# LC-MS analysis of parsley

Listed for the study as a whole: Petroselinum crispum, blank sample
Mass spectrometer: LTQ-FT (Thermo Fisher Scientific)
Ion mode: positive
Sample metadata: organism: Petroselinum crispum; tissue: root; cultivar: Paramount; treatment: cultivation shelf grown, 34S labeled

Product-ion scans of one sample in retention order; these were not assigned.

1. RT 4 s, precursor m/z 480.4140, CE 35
377.0062 <1.000> 407.8029 <0.563> 435.7111 <0.985>

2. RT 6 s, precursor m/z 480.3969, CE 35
471.6064 <1.000>

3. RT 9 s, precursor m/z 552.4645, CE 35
534.2885 <1.000> 536.5915 <0.809>

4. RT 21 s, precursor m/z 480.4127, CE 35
434.6153 <0.788> 436.9359 <1.000>

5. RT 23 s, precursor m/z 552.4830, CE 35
461.6716 <0.887> 544.0172 <1.000>

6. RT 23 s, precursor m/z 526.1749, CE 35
451.8322 <0.232> 502.2538 <1.000>

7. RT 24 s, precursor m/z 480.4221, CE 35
318.9160 <1.000> 389.9822 <0.875>

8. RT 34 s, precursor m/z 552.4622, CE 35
410.4617 <1.000> 461.7701 <0.839> 529.2410 <0.678>

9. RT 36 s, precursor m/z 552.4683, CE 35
503.5892 <0.379> 515.9611 <0.468> 539.9323 <0.463> 543.2422 <1.000>

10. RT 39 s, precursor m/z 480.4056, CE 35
434.4515 <1.000>

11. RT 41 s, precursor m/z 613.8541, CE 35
569.5845 <1.000>

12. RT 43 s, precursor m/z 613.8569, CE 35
467.9647 <0.760> 547.5500 <1.000>

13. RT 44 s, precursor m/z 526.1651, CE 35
451.9294 <0.988> 481.9373 <0.621> 497.9432 <1.000> 507.3217 <0.936> 508.6644 <0.915>

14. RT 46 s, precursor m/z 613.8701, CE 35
523.8930 <1.000> 525.9803 <0.367> 541.4245 <0.299> 576.8701 <0.681> 589.0364 <0.330> 608.3754 <0.550>

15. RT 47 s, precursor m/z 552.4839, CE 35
423.3752 <0.544> 507.9113 <1.000> 530.8874 <0.805>

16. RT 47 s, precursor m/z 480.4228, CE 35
389.7851 <1.000> 407.0371 <0.221> 435.9022 <0.353> 466.3208 <0.326>

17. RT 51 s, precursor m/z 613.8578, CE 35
523.6779 <1.000> 541.6214 <0.555>

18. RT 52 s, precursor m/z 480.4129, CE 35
435.3910 <1.000>

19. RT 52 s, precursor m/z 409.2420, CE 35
318.9456 <1.000>

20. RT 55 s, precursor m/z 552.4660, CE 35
423.2229 <0.818> 436.3574 <0.830> 462.6896 <0.676> 506.0198 <0.890> 506.9552 <0.961> 524.3667 <0.818> 525.6599 <0.604> 538.3788 <1.000>

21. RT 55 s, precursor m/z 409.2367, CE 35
318.8558 <1.000> 319.8685 <0.106> 363.9123 <0.040>

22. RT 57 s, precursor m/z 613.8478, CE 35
523.6730 <0.344> 566.7226 <0.589> 577.2545 <0.631> 598.2770 <1.000>

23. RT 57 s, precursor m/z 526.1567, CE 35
448.7266 <0.394> 451.7856 <1.000> 497.7538 <0.395>

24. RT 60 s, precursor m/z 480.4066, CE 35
435.4077 <1.000> 436.1467 <0.379>

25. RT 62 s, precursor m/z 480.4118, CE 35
318.8104 <1.000> 390.9120 <0.663> 434.8554 <0.448> 453.1234 <0.502>

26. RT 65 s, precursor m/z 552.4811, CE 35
477.8289 <1.000> 515.7539 <0.622>

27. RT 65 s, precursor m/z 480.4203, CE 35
274.7094 <0.190> 318.2394 <0.164> 318.9286 <0.899> 389.8690 <1.000> 390.8148 <0.788> 407.8347 <0.089> 408.6994 <0.062> 418.9000 <0.078> 434.6888 <0.724> 435.7683 <0.468>
436.7119 <0.413> 443.8245 <0.061> 451.0783 <0.040> 451.7507 <0.040> 452.8948 <0.370> 465.8815 <0.422> 466.9980 <0.116>

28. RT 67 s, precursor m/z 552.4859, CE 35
453.5250 <0.232> 461.4472 <0.281> 477.0654 <0.206> 478.5000 <0.437> 479.8401 <0.307> 515.6996 <1.000> 516.3705 <0.556> 524.6400 <0.531> 531.3233 <0.437> 534.6605 <0.257>
536.9346 <0.431> 539.4225 <0.332>

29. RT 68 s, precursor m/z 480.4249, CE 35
318.8586 <1.000> 364.9768 <0.034> 389.8394 <0.923> 390.9218 <0.476> 391.9596 <0.037> 407.3705 <0.193> 408.7519 <0.152> 434.7936 <0.441> 435.8510 <0.357> 436.8039 <0.193>
438.9456 <0.036> 444.3906 <0.055> 452.6715 <0.159> 454.8996 <0.040> 457.8029 <0.068> 458.4572 <0.032> 464.7217 <0.087> 465.8918 <0.044> 466.7529 <0.065> 467.4167 <0.060>
472.1231 <0.040> 476.1221 <0.047>

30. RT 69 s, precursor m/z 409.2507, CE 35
318.8466 <1.000> 319.8906 <0.112> 350.8274 <0.039>
